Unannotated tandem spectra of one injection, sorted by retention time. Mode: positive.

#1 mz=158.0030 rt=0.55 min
78.997 = 18; 97.007 = 42; 106.992 = 76; 125.002 = 100; 158.003 = 3

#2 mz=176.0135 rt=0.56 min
78.997 = 5; 97.008 = 24; 106.992 = 41; 125.002 = 100; 130.008 = 2; 148.018 = 4; 158.003 = 23; 176.013 = 15

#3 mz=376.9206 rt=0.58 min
84.960 = 41; 216.950 = 32; 218.984 = 35; 220.981 = 13; 232.928 = 19; 234.961 = 47; 260.962 = 17; 274.942 = 17; 320.935 = 25; 330.924 = 63; 332.939 = 13; 338.945 = 37; 348.899 = 45; 348.939 = 45; 350.942 = 23; 358.920 = 100; 366.907 = 18; 366.941 = 20

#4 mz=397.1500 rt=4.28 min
173.096 = 22; 203.106 = 21; 213.093 = 21; 227.107 = 28; 231.102 = 22; 255.102 = 20; 259.098 = 22; 273.113 = 27; 287.128 = 32; 301.108 = 23; 315.123 = 41; 319.119 = 23; 333.134 = 49; 351.146 = 23; 361.127 = 34; 379.139 = 61; 380.133 = 32; 397.146 = 100

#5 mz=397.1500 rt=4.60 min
173.096 = 52; 215.107 = 59; 227.108 = 52; 229.122 = 46; 241.123 = 58; 259.133 = 47; 269.118 = 49; 273.113 = 74; 287.128 = 63; 301.107 = 57; 315.123 = 85; 315.159 = 54; 319.118 = 57; 333.134 = 73; 351.145 = 60; 361.126 = 100; 361.170 = 55; 379.136 = 94

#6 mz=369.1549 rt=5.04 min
157.101 = 27; 161.097 = 24; 189.091 = 28; 213.127 = 24; 217.122 = 29; 231.102 = 27; 245.118 = 35; 259.133 = 32; 273.113 = 29; 287.128 = 41; 291.123 = 28; 305.137 = 54; 316.162 = 24; 323.151 = 26; 333.134 = 40; 351.144 = 50; 352.144 = 24; 369.152 = 100

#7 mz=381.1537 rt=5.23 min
105.070 = 5; 215.107 = 6; 229.122 = 6; 243.139 = 5; 257.117 = 8; 271.132 = 9; 275.127 = 5; 285.112 = 5; 289.144 = 7; 299.127 = 8; 317.138 = 12; 321.131 = 12; 335.148 = 7; 345.133 = 9; 345.170 = 5; 363.144 = 13; 363.182 = 6; 381.152 = 100

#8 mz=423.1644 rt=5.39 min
109.065 = 43; 159.081 = 43; 211.112 = 44; 271.133 = 42; 281.116 = 39; 295.133 = 40; 299.127 = 55; 313.144 = 58; 331.155 = 47; 341.139 = 45; 345.134 = 48; 359.149 = 74; 369.171 = 43; 387.137 = 64; 387.186 = 51; 391.141 = 47; 405.151 = 100; 405.203 = 53

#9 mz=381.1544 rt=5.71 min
157.101 = 21; 215.107 = 20; 229.123 = 25; 257.117 = 24; 271.133 = 28; 289.143 = 19; 299.128 = 20; 299.164 = 25; 303.124 = 25; 317.139 = 25; 317.175 = 20; 335.148 = 20; 345.136 = 21; 345.168 = 23; 349.127 = 22; 363.144 = 49; 363.181 = 30; 381.152 = 100

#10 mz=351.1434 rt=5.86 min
145.101 = 9; 159.117 = 9; 171.117 = 9; 199.112 = 9; 213.091 = 9; 231.138 = 11; 241.122 = 10; 245.117 = 12; 259.133 = 12; 269.153 = 9; 287.128 = 15; 287.164 = 15; 293.137 = 9; 305.138 = 15; 315.159 = 16; 333.132 = 23; 333.170 = 23; 351.141 = 100

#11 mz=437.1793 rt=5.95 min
83.049 = 7; 93.070 = 9; 107.085 = 7; 109.065 = 7; 119.086 = 9; 131.086 = 11; 133.101 = 7; 135.080 = 9; 145.101 = 9; 159.117 = 7; 171.117 = 7; 173.096 = 7; 313.143 = 7; 373.165 = 11; 391.174 = 17; 419.164 = 10; 419.210 = 7; 437.178 = 100

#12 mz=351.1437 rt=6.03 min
119.085 = 10; 157.101 = 10; 217.122 = 10; 241.123 = 10; 245.117 = 10; 245.153 = 11; 259.133 = 14; 269.153 = 11; 273.148 = 11; 287.128 = 15; 287.164 = 15; 293.136 = 10; 305.138 = 16; 315.159 = 18; 333.132 = 20; 333.170 = 24; 334.166 = 13; 351.141 = 100

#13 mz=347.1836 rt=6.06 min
105.070 = 3; 119.086 = 3; 143.086 = 3; 157.101 = 3; 159.117 = 3; 173.097 = 3; 213.128 = 3; 241.123 = 3; 243.138 = 2; 255.138 = 4; 269.153 = 3; 283.137 = 4; 283.170 = 4; 301.143 = 5; 311.164 = 3; 329.138 = 6; 329.176 = 6; 347.184 = 100

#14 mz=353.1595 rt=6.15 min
107.086 = 10; 119.086 = 10; 123.080 = 9; 187.112 = 11; 215.107 = 13; 229.122 = 13; 243.138 = 11; 247.132 = 11; 271.134 = 13; 275.127 = 16; 289.143 = 18; 307.153 = 16; 317.138 = 17; 317.175 = 10; 321.132 = 10; 335.148 = 24; 335.185 = 10; 353.157 = 100

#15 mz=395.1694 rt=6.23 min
107.085 = 9; 145.101 = 9; 229.122 = 9; 243.138 = 8; 253.123 = 8; 271.133 = 13; 285.148 = 11; 299.128 = 9; 313.143 = 13; 313.180 = 9; 317.138 = 12; 331.153 = 15; 349.162 = 10; 359.148 = 14; 359.187 = 9; 377.156 = 23; 377.197 = 8; 395.168 = 100

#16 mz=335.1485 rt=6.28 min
107.086 = 9; 119.086 = 8; 133.101 = 7; 157.101 = 8; 159.117 = 10; 161.096 = 8; 229.122 = 8; 243.138 = 12; 257.154 = 7; 271.133 = 14; 271.167 = 10; 289.144 = 16; 289.180 = 10; 299.128 = 8; 299.165 = 10; 317.138 = 18; 317.175 = 18; 335.147 = 100

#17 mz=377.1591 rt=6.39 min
95.049 = 6; 107.086 = 7; 197.132 = 7; 211.112 = 6; 225.127 = 6; 229.122 = 7; 267.138 = 8; 285.149 = 7; 313.143 = 13; 313.180 = 10; 315.158 = 8; 331.154 = 10; 341.137 = 7; 341.176 = 8; 359.145 = 14; 359.185 = 17; 359.232 = 18; 377.157 = 100

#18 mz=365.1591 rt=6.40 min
107.085 = 11; 157.101 = 14; 171.117 = 11; 203.106 = 11; 241.122 = 13; 255.139 = 10; 259.133 = 11; 273.149 = 15; 283.169 = 13; 287.128 = 11; 301.144 = 20; 301.180 = 15; 319.154 = 15; 329.137 = 12; 329.175 = 19; 347.148 = 28; 347.186 = 26; 365.157 = 100

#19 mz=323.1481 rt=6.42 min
109.065 = 10; 119.086 = 11; 145.101 = 10; 161.096 = 9; 171.117 = 10; 203.107 = 11; 217.123 = 13; 231.138 = 9; 245.117 = 11; 259.133 = 17; 259.169 = 13; 263.128 = 11; 277.144 = 19; 287.128 = 10; 287.164 = 14; 305.138 = 22; 305.175 = 19; 323.147 = 100

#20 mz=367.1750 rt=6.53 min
107.085 = 16; 123.080 = 17; 135.080 = 20; 159.117 = 16; 187.111 = 18; 229.122 = 15; 243.139 = 17; 257.154 = 17; 271.133 = 15; 271.169 = 26; 285.149 = 21; 289.144 = 18; 303.159 = 28; 331.154 = 21; 335.172 = 30; 349.164 = 34; 350.165 = 15; 367.173 = 100

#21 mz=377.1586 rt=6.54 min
109.065 = 6; 211.112 = 6; 243.138 = 6; 271.133 = 7; 271.169 = 6; 285.148 = 7; 299.128 = 6; 299.164 = 6; 313.143 = 8; 313.180 = 6; 317.138 = 5; 331.154 = 11; 341.174 = 7; 345.132 = 6; 359.147 = 15; 359.186 = 13; 359.232 = 15; 377.157 = 100

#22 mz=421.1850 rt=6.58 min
105.070 = 6; 107.085 = 8; 109.065 = 7; 119.086 = 7; 145.101 = 6; 159.081 = 6; 171.117 = 6; 297.148 = 7; 311.165 = 7; 315.160 = 6; 329.175 = 6; 343.154 = 9; 357.168 = 11; 375.180 = 8; 385.164 = 8; 389.156 = 8; 403.173 = 17; 421.183 = 100

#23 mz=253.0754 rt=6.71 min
107.086 = 6; 109.065 = 5; 119.085 = 6; 121.101 = 5; 123.080 = 5; 133.101 = 6; 147.117 = 5; 161.096 = 5; 175.112 = 8; 189.127 = 5; 193.086 = 5; 193.122 = 6; 195.101 = 5; 207.138 = 7; 217.122 = 5; 221.117 = 5; 235.133 = 9; 253.076 = 100

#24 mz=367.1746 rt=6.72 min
93.070 = 6; 109.065 = 6; 123.042 = 6; 123.080 = 7; 145.101 = 6; 181.084 = 7; 215.108 = 7; 229.123 = 8; 237.110 = 11; 243.138 = 9; 271.133 = 6; 285.149 = 6; 289.144 = 8; 303.160 = 8; 321.170 = 6; 331.153 = 8; 349.165 = 13; 367.173 = 100

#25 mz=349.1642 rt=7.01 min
107.086 = 9; 119.086 = 9; 159.117 = 8; 243.137 = 9; 257.152 = 13; 271.133 = 8; 285.123 = 15; 285.149 = 13; 285.185 = 13; 303.159 = 9; 303.196 = 10; 305.209 = 10; 313.143 = 10; 313.180 = 11; 317.138 = 8; 331.154 = 21; 331.190 = 15; 349.162 = 100

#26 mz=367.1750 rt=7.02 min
95.086 = 15; 119.086 = 14; 123.042 = 15; 175.112 = 18; 201.128 = 14; 229.122 = 14; 237.110 = 14; 243.138 = 14; 285.148 = 15; 289.143 = 17; 303.159 = 23; 307.153 = 14; 332.157 = 15; 335.148 = 16; 349.163 = 24; 349.203 = 14; 350.164 = 14; 367.172 = 100

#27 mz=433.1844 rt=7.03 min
83.049 = 4; 93.070 = 5; 95.085 = 6; 107.085 = 6; 109.065 = 7; 121.101 = 6; 123.041 = 6; 123.080 = 5; 135.081 = 5; 169.101 = 5; 171.116 = 4; 341.173 = 5; 369.168 = 5; 397.203 = 5; 401.158 = 7; 415.165 = 11; 415.213 = 8; 433.182 = 100

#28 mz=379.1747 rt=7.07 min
93.070 = 14; 107.086 = 17; 121.101 = 10; 133.101 = 21; 135.081 = 11; 151.112 = 14; 171.116 = 11; 201.127 = 10; 255.139 = 14; 269.153 = 12; 273.149 = 12; 301.144 = 14; 315.159 = 15; 333.169 = 15; 347.149 = 10; 361.163 = 26; 361.202 = 14; 379.173 = 100

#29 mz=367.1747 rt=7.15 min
97.065 = 15; 119.086 = 18; 121.101 = 17; 123.042 = 24; 123.081 = 17; 137.058 = 32; 237.110 = 36; 243.139 = 21; 257.155 = 15; 285.148 = 16; 289.143 = 21; 303.159 = 22; 321.169 = 18; 335.147 = 17; 349.165 = 24; 349.201 = 15; 350.167 = 17; 367.172 = 100

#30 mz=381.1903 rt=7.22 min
109.065 = 20; 119.086 = 20; 135.081 = 17; 157.101 = 19; 179.106 = 19; 195.100 = 18; 209.078 = 22; 229.122 = 18; 243.138 = 17; 285.149 = 18; 299.164 = 22; 303.159 = 19; 345.170 = 28; 346.172 = 21; 363.141 = 26; 363.181 = 19; 364.182 = 18; 381.188 = 100

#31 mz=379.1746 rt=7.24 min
107.086 = 9; 121.101 = 10; 135.080 = 9; 171.116 = 8; 213.128 = 9; 255.138 = 9; 269.154 = 9; 283.134 = 9; 297.149 = 9; 301.143 = 11; 315.159 = 14; 319.154 = 11; 333.171 = 12; 343.153 = 9; 347.147 = 11; 361.163 = 24; 361.203 = 12; 379.172 = 100

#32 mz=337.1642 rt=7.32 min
107.086 = 15; 121.065 = 15; 123.081 = 23; 145.101 = 13; 161.097 = 11; 175.111 = 11; 189.127 = 12; 231.138 = 12; 235.133 = 24; 259.133 = 17; 273.149 = 14; 277.141 = 14; 291.159 = 15; 301.143 = 13; 305.137 = 15; 319.152 = 27; 319.190 = 17; 337.162 = 100

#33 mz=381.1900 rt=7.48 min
95.049 = 9; 95.086 = 10; 107.086 = 11; 109.101 = 9; 119.086 = 11; 123.080 = 13; 145.101 = 11; 193.084 = 13; 209.078 = 11; 257.152 = 12; 285.149 = 11; 299.095 = 10; 303.159 = 11; 317.174 = 15; 345.170 = 10; 346.173 = 9; 363.179 = 13; 381.189 = 100

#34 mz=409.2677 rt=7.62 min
81.070 = 12; 95.049 = 14; 95.086 = 14; 97.065 = 16; 105.070 = 12; 109.065 = 15; 119.086 = 15; 121.102 = 13; 123.081 = 19; 135.080 = 13; 151.075 = 14; 161.096 = 15; 163.112 = 12; 237.110 = 19; 285.149 = 12; 377.159 = 14; 377.240 = 12; 409.267 = 100

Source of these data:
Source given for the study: environmental samples
MS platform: Q Exactive
Setting: dark incubation experiment
Material: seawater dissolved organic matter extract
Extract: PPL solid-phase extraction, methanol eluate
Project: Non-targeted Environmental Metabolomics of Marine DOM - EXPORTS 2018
